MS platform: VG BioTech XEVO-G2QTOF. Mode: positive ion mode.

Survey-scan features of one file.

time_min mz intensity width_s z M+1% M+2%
7.34 451.253 3.9e2 1 - - -
7.34 514.320 4.0e2 1 - - -
7.35 283.173 7.0e2 1 - - -
7.35 158.005 4.5e2 1 - - -
7.35 111.522 4.2e2 3 - - -
7.35 283.165 4.0e2 1 - - -
7.36 514.316 5.7e2 2 - - -
7.37 158.002 3.7e2 1 - - -
7.38 436.262 9.1e2 1 1 21 -
7.38 90.505 3.6e2 2 - - -
7.38 293.192 9.7e2 3 - - -
7.38 471.284 4.7e2 1 - - -
7.39 284.615 5.5e2 3 - - -
7.39 527.243 4.9e2 2 - - -
7.39 471.269 4.9e2 2 1 29 -
7.40 158.004 5.2e2 3 - - -
7.41 527.235 3.6e2 1 - - -
7.41 90.509 4.1e2 1 - - -
7.41 471.280 3.9e2 1 - - -
7.43 111.521 4.8e2 1 - - -
7.44 267.180 5.9e2 1 - - -
7.44 436.254 3.6e2 1 - - -
7.45 139.989 5.4e2 1 - - -
7.45 184.986 5.4e2 5 - - -
7.45 158.002 4.2e2 1 - - -
7.47 519.236 3.8e2 1 - - -
7.49 90.505 3.7e2 1 - - -
7.50 111.519 3.8e2 0 - - -
7.52 111.521 4.8e2 3 - - -
7.53 316.282 5.1e2 1 - - -
7.54 453.264 3.9e2 2 - - -
7.54 90.506 4.8e2 1 - - -
7.55 316.286 7.9e2 2 1 18 -
7.57 169.978 3.7e2 2 - - -
7.57 158.963 5.5e2 2 - - -
7.59 497.265 3.9e2 3 - - -
7.60 158.004 3.6e2 2 - - -
7.61 158.961 5.3e2 1 - - -
7.63 184.985 4.5e2 1 - - -
7.64 184.988 6.2e2 2 - - -
7.66 184.987 5.5e2 1 - - -
7.66 158.004 3.9e2 1 - - -
7.70 110.021 3.6e2 1 - - -
7.70 172.171 7.8e2 3 1 13 -
7.71 158.962 6.6e2 7 - - -
7.72 158.003 3.8e2 4 - - -
7.74 158.960 6.2e2 1 - - -
7.75 172.176 3.7e2 1 - - -
7.76 451.246 6.4e2 1 - - -
7.77 158.963 5.4e2 1 - - -
7.77 469.264 3.7e2 0 - - -
7.79 451.250 9.5e2 3 1 41 -
7.82 184.988 4.9e2 1 - - -
7.85 184.986 6.7e2 2 - - -
7.86 318.302 7.1e2 2 - - -
7.86 158.962 5.6e2 5 - - -
7.88 110.020 3.6e2 3 - - -
7.88 90.509 5.1e2 1 - - -
7.90 139.989 4.6e2 2 - - -
7.92 184.987 5.8e2 2 - - -
7.92 169.091 6.7e2 1 - - -
7.93 139.985 3.6e2 2 - - -
7.93 516.341 5.2e2 1 1 40 -
7.94 454.266 5.5e2 1 - - -
7.94 90.509 3.6e2 0 - - -
7.94 296.123 6.2e2 1 - - -
7.94 986.609 3.9e2 1 - - -
7.95 184.984 5.2e2 1 - - -
7.95 514.314 3.7e2 1 - - -
7.95 286.187 6.0e2 1 - - -
7.95 90.507 5.3e2 1 - - -
7.95 986.600 6.9e2 1 1 50 -
7.96 979.499 7.7e2 2 1 48 -
7.96 184.987 5.3e2 1 - - -
7.96 275.609 4.4e2 2 2 42 -
7.96 454.275 6.5e2 1 - - -
7.96 979.519 4.1e2 2 - - -
7.96 286.191 5.6e2 1 - - -
7.96 123.081 7.7e2 2 - - -
7.96 517.338 4.6e2 1 - - -
7.97 296.122 6.9e2 1 2 37 -
7.97 139.989 4.5e2 2 - - -
7.97 281.251 4.4e2 1 - - -
7.97 125.097 5.8e2 4 - - -
7.97 297.119 4.0e2 2 - - -
7.97 516.335 1.0e3 4 - - -
7.97 297.125 3.6e2 2 - - -
7.97 454.268 1.0e3 2 1 18 -
7.97 296.126 7.0e2 1 - - -
7.98 268.176 4.2e2 2 - - -
7.98 980.511 3.8e2 1 - - -
7.98 139.989 4.0e2 2 - - -
7.99 489.299 4.0e2 1 - - -
7.99 509.236 8.7e2 1 - - -
8.00 516.329 8.6e2 1 1 44 -
8.00 516.345 5.1e2 0 - - -
8.00 184.987 6.0e2 3 - - -
8.01 158.003 4.3e2 3 - - -
8.01 516.333 5.5e2 1 - - -
8.02 158.959 4.1e2 1 - - -
